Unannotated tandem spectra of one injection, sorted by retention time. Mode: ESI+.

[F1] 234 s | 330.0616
# Tall [> 33 %]
311.0811, 156.0799, 156.0132
# Medium [8–33 %]
245.1062, 108.0450, 212.0385, 160.9327, 289.8753, 177.0514, 171.0038, 178.8903, 288.0566, 300.8658, 328.0772

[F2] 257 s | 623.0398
# Tall [> 33 %]
623.0316, 540.0065, 477.9900
# Medium [8–33 %]
558.0192, 455.9875, 475.9955, 393.9719, 351.9628
# Short [≤ 8 %]
413.9791, 331.9594, 541.0093, 457.9772, 559.0249, 415.9761, 289.9506

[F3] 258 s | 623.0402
# Tall [> 33 %]
623.0316, 540.0066, 477.9922
# Medium [8–33 %]
558.0170, 393.9715, 475.9940, 455.9871, 413.9798, 415.9742
# Short [≤ 8 %]
541.0090, 331.9572, 351.9649, 478.9907, 457.9822, 289.9443, 287.9494

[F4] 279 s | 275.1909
# Tall [> 33 %]
125.0987, 97.1031
# Medium [8–33 %]
83.0872, 171.1025, 107.0887, 81.0724, 69.0718, 79.0573
# Short [≤ 8 %]
84.0918, 83.0502, 98.1059, 109.1046, 105.0683, 131.0036, 158.9264, 82.0744, 105.0499, 109.0662

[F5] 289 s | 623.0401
# Tall [> 33 %]
623.0337, 540.0068
# Medium [8–33 %]
558.0152, 477.9899, 475.9933, 393.9720, 455.9895, 415.9742, 541.0112, 413.9785
# Short [≤ 8 %]
414.3059, 331.9585, 351.9589, 329.9580, 457.9856, 125.9929, 559.0229, 432.3101

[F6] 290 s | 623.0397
# Tall [> 33 %]
623.0322, 540.0063
# Medium [8–33 %]
477.9910, 558.0158, 475.9949, 393.9716, 455.9873, 541.0084, 415.9759, 414.3012
# Short [≤ 8 %]
413.9753, 331.9565, 351.9640, 478.9911, 559.0270, 333.9545, 602.0275

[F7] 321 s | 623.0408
# Tall [> 33 %]
623.0323, 540.0068
# Medium [8–33 %]
558.0169, 477.9926, 393.9729, 475.9929, 455.9884, 415.9700, 541.0076, 331.9583
# Short [≤ 8 %]
413.9812, 351.9657, 478.9888, 457.9892, 289.9445, 373.9653, 290.9274, 353.9611

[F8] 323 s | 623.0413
# Tall [> 33 %]
623.0328, 540.0066
# Medium [8–33 %]
477.9893, 558.0161, 455.9888, 475.9923, 393.9705, 415.9717, 541.0070, 413.9790
# Short [≤ 8 %]
331.9561, 478.9892, 269.9416, 351.9626, 186.9638, 289.9478, 290.9215, 395.9705

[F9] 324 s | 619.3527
# Tall [> 33 %]
540.0060, 477.9908
# Medium [8–33 %]
558.0154, 475.9960, 393.9703, 455.9920, 315.1687, 541.0078, 415.9757, 202.0867, 413.9790
# Short [≤ 8 %]
478.9939, 457.9805, 352.9449, 331.9565, 291.9398, 602.0278, 373.9642

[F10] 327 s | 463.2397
# Tall [> 33 %]
191.1108, 205.1249, 141.0218
# Medium [8–33 %]
217.1248, 461.3082, 163.0756, 245.1577, 192.1127, 165.0958, 231.1410, 149.0626, 175.0730, 189.0916, 113.0265, 187.0808
# Short [≤ 8 %]
285.1836, 103.0426, 157.0679

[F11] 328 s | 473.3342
# Tall [> 33 %]
409.3116, 237.1496, 427.3225, 133.1030, 145.1012, 191.1477, 245.1611, 199.1489, 175.1485, 159.1206, 263.1701, 157.1039, 189.1657, 127.0798, 173.1360, 437.3056, 109.1074, 132.0931

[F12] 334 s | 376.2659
# Tall [> 33 %]
302.1868, 292.2046, 209.1300, 275.1765, 293.1935
# Medium [8–33 %]
218.1327, 208.1463, 303.1938, 126.0569, 125.0724, 210.1139, 276.1794, 274.1967, 219.1164
# Short [≤ 8 %]
210.1358, 191.1188, 343.2298, 344.2289

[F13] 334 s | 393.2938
# Tall [> 33 %]
376.2607
# Medium [8–33 %]
377.2651, 302.1864, 292.2046, 293.1874
# Short [≤ 8 %]
209.1319, 219.1146, 128.9859, 294.1935, 378.2651, 125.0712, 275.1770

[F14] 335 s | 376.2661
# Tall [> 33 %]
376.2619, 302.1885, 292.2035, 209.1309
# Medium [8–33 %]
275.1761, 293.1902, 218.1314, 208.1462, 303.1904, 125.0738
# Short [≤ 8 %]
219.1161, 126.0564, 276.1805, 358.2517, 274.1964, 294.1961, 210.1271, 191.1177

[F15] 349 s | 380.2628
# Tall [> 33 %]
264.2693
# Medium [8–33 %]
82.0673, 265.2750, 262.2516, 107.0864, 96.0825
# Short [≤ 8 %]
263.2627, 58.9620, 227.9584, 337.3920

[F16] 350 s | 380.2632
# Tall [> 33 %]
264.2716, 82.0669
# Medium [8–33 %]
265.2718, 95.0866, 262.2588
# Short [≤ 8 %]
79.0564, 96.0843, 81.0733, 80.9770, 192.1799, 263.2611

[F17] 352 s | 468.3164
# Tall [> 33 %]
184.0754
# Medium [8–33 %]
86.0981, 104.1097, 468.3192
# Short [≤ 8 %]
450.3083, 285.2495, 194.9352

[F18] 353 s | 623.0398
# Tall [> 33 %]
623.0342, 540.0070
# Medium [8–33 %]
558.0167, 477.9923, 393.9734, 455.9890, 475.9967, 413.9767, 541.0104, 415.9753, 331.9550
# Short [≤ 8 %]
351.9580, 329.9557

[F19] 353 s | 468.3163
# Tall [> 33 %]
184.0752, 104.1089
# Medium [8–33 %]
125.0030, 468.3098
# Short [≤ 8 %]
86.0988, 105.1138, 166.0654, 285.2403, 185.0805, 391.2238, 450.3062

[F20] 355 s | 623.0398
# Tall [> 33 %]
623.0315, 540.0078
# Medium [8–33 %]
558.0198, 477.9907, 393.9760, 455.9874, 475.9948, 541.0085, 415.9755, 413.9801
# Short [≤ 8 %]
331.9529, 351.9582, 457.9811, 478.9838, 289.9434, 353.9596, 559.0157

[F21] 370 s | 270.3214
# Tall [> 33 %]
270.3177, 186.2238
# Medium [8–33 %]
136.9355, 184.2078
# Short [≤ 8 %]
102.1294, 187.2268, 131.0061, 99.1136, 178.9253, 67.0571, 114.1270, 160.9298

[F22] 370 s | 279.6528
# Tall [> 33 %]
184.0765, 125.0021, 240.1031, 86.0988
# Medium [8–33 %]
104.1096, 181.0296, 112.9931, 180.9578, 162.9498, 166.0644, 154.9444, 228.9796, 136.9327, 210.9706, 71.9542, 110.9796
# Short [≤ 8 %]
79.0623, 241.1056

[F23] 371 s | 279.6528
# Tall [> 33 %]
125.0021, 184.0746, 240.1036, 112.9928, 86.0987, 162.9498
# Medium [8–33 %]
104.1092, 180.9602, 166.0667, 181.0300, 136.9334, 131.0041, 241.1026, 105.0743, 216.9789, 192.9367, 271.1422, 192.9592

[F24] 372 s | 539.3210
# Tall [> 33 %]
184.0752
# Medium [8–33 %]
483.2467
# Short [≤ 8 %]
146.9868

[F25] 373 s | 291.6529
# Tall [> 33 %]
184.0757, 125.0017, 240.1028, 162.9489, 86.1001, 104.1097
# Medium [8–33 %]
166.0655, 181.0283, 180.9634, 112.9921, 136.9325, 192.9590, 105.0734, 185.0770, 210.9689, 91.0551, 165.0235, 69.0719

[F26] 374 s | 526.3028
# Tall [> 33 %]
481.2341, 526.3068
# Medium [8–33 %]
385.2748, 361.2772, 482.2400, 133.1042, 354.2839, 463.2196, 145.1069, 120.9672, 188.9260, 119.0898, 195.0084
# Short [≤ 8 %]
187.1473, 161.1324, 213.1628, 462.2176, 420.9874

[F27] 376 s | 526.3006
# Tall [> 33 %]
184.0759, 481.2361, 186.0790, 104.1087, 297.1663, 385.2772
# Medium [8–33 %]
185.0799, 337.2033, 479.1846, 119.0879, 105.1155, 91.0563, 187.0823, 195.0065, 523.3583, 343.1946, 131.0886, 497.1985

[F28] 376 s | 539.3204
# Tall [> 33 %]
483.2488, 104.1091
# Medium [8–33 %]
539.3146, 484.2527, 184.0759, 502.3310
# Short [≤ 8 %]
86.0991, 337.2750, 146.9846, 105.1125, 509.7785, 510.2776, 503.3328

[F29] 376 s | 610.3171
# Tall [> 33 %]
483.2497, 104.1088, 542.3199, 484.2549
# Medium [8–33 %]
543.3228, 467.6858, 146.9830, 105.1111, 461.2058
# Short [≤ 8 %]
284.0657, 333.0778, 523.1710, 86.1001, 337.2755, 248.0364, 467.1870, 544.3300, 589.3381

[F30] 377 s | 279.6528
# Tall [> 33 %]
184.0756, 112.9930, 104.1096
# Medium [8–33 %]
162.9484, 125.0025, 136.9339, 86.0985, 192.9597, 180.9597, 118.9223, 198.9701, 131.0038, 210.9707
# Short [≤ 8 %]
166.0646, 139.0349, 236.9864, 81.0709, 93.0718

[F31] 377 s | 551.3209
# Tall [> 33 %]
104.1089, 551.3134
# Medium [8–33 %]
521.7780, 526.3316, 502.3271, 522.2780
# Short [≤ 8 %]
184.0752, 105.1112, 522.7836, 542.3231, 86.0981, 337.2772, 361.2762, 483.2504, 503.3368, 371.1859, 507.2531, 527.3363

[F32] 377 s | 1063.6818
# Tall [> 33 %]
544.3399, 520.3411, 1063.6709, 542.3231
# Medium [8–33 %]
104.1091, 545.3456, 521.3423, 1061.6501, 543.3228, 566.3225
# Short [≤ 8 %]
546.3420, 184.0761, 623.4439, 522.3453, 526.3257, 483.2491, 567.3207

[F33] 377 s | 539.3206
# Tall [> 33 %]
184.0758, 483.2492, 104.1093
# Medium [8–33 %]
484.2538, 526.3312
# Short [≤ 8 %]
86.0976, 539.3151, 502.3275, 337.2791

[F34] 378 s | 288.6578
# Tall [> 33 %]
184.0759, 104.1096, 112.9930, 162.9493
# Medium [8–33 %]
136.9348, 86.0989, 125.0023, 180.9593, 192.9618, 237.9948, 210.9717, 118.9232, 131.0041, 240.1018, 236.9816, 91.0563, 198.9709, 166.0712

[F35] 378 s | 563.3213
# Tall [> 33 %]
507.2492, 104.1091
# Medium [8–33 %]
508.2546, 184.0767
# Short [≤ 8 %]
86.0973, 526.3257, 383.2614

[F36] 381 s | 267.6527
# Tall [> 33 %]
184.0764, 125.0013, 162.9498
# Medium [8–33 %]
86.0991, 240.1006, 104.1089, 181.0266, 136.9330, 166.0663, 180.9586, 98.9871, 112.9929, 118.9233, 131.0037, 210.9692, 222.0199, 178.9463
# Short [≤ 8 %]
84.9641

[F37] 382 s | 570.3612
# Tall [> 33 %]
184.0760
# Medium [8–33 %]
104.1083, 478.2646
# Short [≤ 8 %]
449.1990, 240.1031, 185.0801, 208.0039, 319.1247, 419.1801, 198.9688, 180.9621

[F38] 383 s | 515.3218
# Tall [> 33 %]
459.2484, 313.2765, 146.9845, 512.3215
# Medium [8–33 %]
512.8302, 314.2776, 513.3271, 104.1094, 184.0767
# Short [≤ 8 %]
460.2491, 133.0889, 86.1020, 449.2084, 240.0976, 343.2370

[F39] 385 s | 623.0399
# Tall [> 33 %]
623.0324, 540.0063
# Medium [8–33 %]
477.9895, 558.0189, 475.9959, 393.9735, 541.0071, 455.9885
# Short [≤ 8 %]
331.9563, 415.9733, 478.9852, 413.9794, 559.0227, 457.9900

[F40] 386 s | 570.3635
# Tall [> 33 %]
184.0756, 104.1086
# Medium [8–33 %]
570.3561, 185.0778
# Short [≤ 8 %]
86.0986, 125.0025, 552.3508

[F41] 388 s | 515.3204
# Tall [> 33 %]
459.2503, 104.1091
# Medium [8–33 %]
515.3139, 460.2524, 478.3310, 485.7768, 313.2764
# Short [≤ 8 %]
86.0986, 146.9837, 486.2794, 478.2607, 479.3358, 105.1124

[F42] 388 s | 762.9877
# Tall [> 33 %]
518.3241, 184.0759, 760.5850, 104.1095
# Medium [8–33 %]
519.3250, 515.3145, 515.8145
# Short [≤ 8 %]
459.2490, 185.0767, 496.3398, 516.3127, 520.3270

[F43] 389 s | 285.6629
# Tall [> 33 %]
184.0756, 104.1093, 112.9936
# Medium [8–33 %]
125.0009, 136.9339, 162.9502, 180.9608, 86.0994, 131.0030, 192.9577, 166.0649, 118.9246, 228.9817
# Short [≤ 8 %]
95.0900, 158.0420, 210.9697, 208.0054, 154.9419

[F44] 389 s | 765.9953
# Tall [> 33 %]
518.3229, 104.1096, 763.4821, 762.9805
# Medium [8–33 %]
519.3261, 515.3124, 459.2512, 763.9780, 515.8165, 496.3410
# Short [≤ 8 %]
762.5915, 764.4872, 520.3310, 184.0807, 460.2538, 763.5909, 516.3165

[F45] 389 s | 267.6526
# Tall [> 33 %]
184.0758, 112.9931, 104.1088, 162.9485
# Medium [8–33 %]
86.0987, 180.9585, 192.9588, 131.0046, 125.0027, 136.9339, 185.0797, 210.9716, 118.9231, 198.9710
# Short [≤ 8 %]
181.0271, 139.0313, 149.0154, 222.0234

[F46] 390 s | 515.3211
# Tall [> 33 %]
459.2501, 104.1092
# Medium [8–33 %]
460.2539
# Short [≤ 8 %]
313.2753, 86.0989, 478.3335, 146.9830, 485.7752, 486.2842

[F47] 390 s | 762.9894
# Tall [> 33 %]
184.0758, 760.5853
# Medium [8–33 %]
104.1096
# Short [≤ 8 %]
518.3203, 619.1086, 568.3427

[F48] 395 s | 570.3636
# Tall [> 33 %]
184.0756, 104.1094
# Medium [8–33 %]
86.0987
# Short [≤ 8 %]
125.0042, 185.0797, 552.3406, 509.2597, 237.1127, 105.1143, 356.8656

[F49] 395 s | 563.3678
# Tall [> 33 %]
475.2119, 89.0628, 561.0910, 358.8981, 543.3531

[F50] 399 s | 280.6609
# Tall [> 33 %]
184.0752, 104.1097, 112.9935, 162.9499, 136.9336
# Medium [8–33 %]
131.0037, 125.0030, 86.0976, 192.9621, 154.9419, 118.9224, 210.9687, 163.0178
# Short [≤ 8 %]
172.9556, 180.9638, 240.0345, 166.0659, 185.0784

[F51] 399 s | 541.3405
# Tall [> 33 %]
485.2653, 104.1086
# Medium [8–33 %]
541.3430, 486.2695
# Short [≤ 8 %]
504.3430, 339.2874, 146.9853, 105.1119

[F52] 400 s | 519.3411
# Tall [> 33 %]
184.0758, 104.1092
# Medium [8–33 %]
504.3447, 519.3339
# Short [≤ 8 %]
339.2933, 258.1115, 125.0028

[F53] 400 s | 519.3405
# Tall [> 33 %]
184.0751, 104.1095
# Medium [8–33 %]
504.3468
# Short [≤ 8 %]
339.2944, 258.1077

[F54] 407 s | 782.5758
# Tall [> 33 %]
184.0768
# Medium [8–33 %]
723.4872, 599.5063, 724.4953
# Short [≤ 8 %]
124.9997, 577.5193, 185.0775, 600.5023, 86.0988, 146.9852, 696.8197

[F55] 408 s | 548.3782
# Tall [> 33 %]
184.0749, 104.1095
# Medium [8–33 %]
86.0981, 548.3730
# Short [≤ 8 %]
185.0792, 105.1141, 530.3661, 365.3111, 125.0007, 531.3523, 489.2778

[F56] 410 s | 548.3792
# Tall [> 33 %]
184.0752
# Medium [8–33 %]
104.1085, 86.0976
# Short [≤ 8 %]
125.0008, 186.0778, 258.1120, 145.1287, 455.2903, 530.3602, 475.2626

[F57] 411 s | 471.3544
# Tall [> 33 %]
471.3475
# Medium [8–33 %]
135.1205, 217.1583, 318.2125, 123.1201, 149.0965, 108.0907
# Short [≤ 8 %]
181.0348, 407.3282, 119.0886, 408.3401, 107.0868, 425.3437, 181.1246, 389.3181, 317.2044, 179.1450, 161.1349

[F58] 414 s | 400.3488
# Tall [> 33 %]
85.0302
# Medium [8–33 %]
339.2231, 321.2131, 313.2038
# Short [≤ 8 %]
112.9908, 331.2223, 340.2234, 283.2638, 71.0864, 144.1060, 111.9822, 125.0038, 255.0072, 295.2007

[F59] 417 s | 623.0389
# Tall [> 33 %]
623.0317, 540.0071
# Medium [8–33 %]
558.0188, 477.9904, 475.9969, 455.9888, 393.9717, 415.9737, 457.9832, 413.9776, 351.9611
# Short [≤ 8 %]
331.9548, 541.0082, 289.9455, 478.9908, 125.9947, 353.9570, 559.0139

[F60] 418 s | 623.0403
# Tall [> 33 %]
623.0328, 540.0081
# Medium [8–33 %]
558.0156, 477.9911, 541.0097
# Short [≤ 8 %]
393.9711, 413.9799, 475.9979, 415.9703, 455.9854, 353.9538, 351.9586, 457.9846, 621.4130, 331.9544

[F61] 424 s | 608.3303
# Tall [> 33 %]
104.1091, 487.2838, 506.2894
# Medium [8–33 %]
608.3224, 562.3206, 488.2867, 459.2206, 546.3528, 477.2301, 547.3497, 507.2865, 563.3159, 133.0864, 447.2070, 105.1119
# Short [≤ 8 %]
605.3967, 510.7684, 236.9813

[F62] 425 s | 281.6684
# Tall [> 33 %]
184.0752, 112.9932, 104.1091
# Medium [8–33 %]
162.9498, 210.9723, 185.0789, 125.0009, 136.9302, 131.0046, 180.9611, 86.0992, 198.9752, 118.9262, 154.9473, 226.0159, 158.0377
# Short [≤ 8 %]
192.9597, 208.0076

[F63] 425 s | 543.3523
# Tall [> 33 %]
487.2802, 104.1091
# Medium [8–33 %]
488.2848
# Short [≤ 8 %]
506.3596, 341.3104, 513.8116, 507.3662, 86.0986, 514.3095

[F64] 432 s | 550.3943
# Tall [> 33 %]
184.0750, 104.1092
# Medium [8–33 %]
550.3863, 258.1105, 166.0645, 488.2858
# Short [≤ 8 %]
125.0022, 86.0985, 217.1219, 532.3795, 367.3238, 547.3637

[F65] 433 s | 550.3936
# Tall [> 33 %]
184.0756, 104.1093
# Medium [8–33 %]
367.3256
# Short [≤ 8 %]
125.0020, 86.0973, 532.3704, 410.8423, 163.0194, 258.1156

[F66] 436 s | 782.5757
# Tall [> 33 %]
184.0757
# Medium [8–33 %]
146.9843, 723.4961
# Short [≤ 8 %]
185.0776, 577.5154, 599.5015, 600.5063, 86.0985, 724.4936

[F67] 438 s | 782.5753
# Tall [> 33 %]
184.0762
# Medium [8–33 %]
782.5715, 146.9846, 723.4878
# Short [≤ 8 %]
599.4952, 185.0760, 724.4898, 577.5160

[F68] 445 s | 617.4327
# Tall [> 33 %]
540.0057, 513.3417, 343.2521, 257.1771, 171.1034, 477.9846, 125.0973
# Medium [8–33 %]
427.2682, 239.1640, 189.1123, 558.0220, 344.2559, 476.0010, 393.9731, 514.3481, 153.0918, 258.1801, 331.9546

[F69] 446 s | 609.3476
# Tall [> 33 %]
609.3397
# Short [≤ 8 %]
606.3976, 606.8872, 607.3254

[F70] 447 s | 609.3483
# Tall [> 33 %]
609.3414
# Medium [8–33 %]
607.3291, 606.9011
# Short [≤ 8 %]
607.3950, 606.3943

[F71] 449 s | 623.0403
# Tall [> 33 %]
623.0317, 540.0065
# Medium [8–33 %]
477.9939, 558.0162, 475.9937, 184.0762, 541.0103, 393.9734, 413.9778, 455.9858
# Short [≤ 8 %]
415.9704, 331.9578, 351.9622, 269.9361

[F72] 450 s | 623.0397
# Tall [> 33 %]
540.0065, 623.0322, 477.9892
# Medium [8–33 %]
558.0158, 415.9744, 475.9962, 455.9894, 184.0757, 413.9774, 393.9682, 541.0134
# Short [≤ 8 %]
331.9552, 457.9895, 395.9656, 329.9589, 289.9403, 353.9571, 351.9592

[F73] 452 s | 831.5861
# Tall [> 33 %]
184.0764
# Medium [8–33 %]
504.3487, 651.5311, 146.9835, 86.0993
# Short [≤ 8 %]
650.5891, 777.5874, 650.5230

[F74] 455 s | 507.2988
# Tall [> 33 %]
507.2952
# Short [≤ 8 %]
227.1245, 505.2649, 339.2495

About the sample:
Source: Homo sapiens
Acquired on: maXis
Preparation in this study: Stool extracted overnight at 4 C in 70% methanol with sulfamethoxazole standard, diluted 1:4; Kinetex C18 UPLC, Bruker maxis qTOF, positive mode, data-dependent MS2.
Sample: material: blood serum; clinical group: inflammatory bowel disease
Title: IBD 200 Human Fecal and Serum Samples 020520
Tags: human, fecal, IBD
Accession: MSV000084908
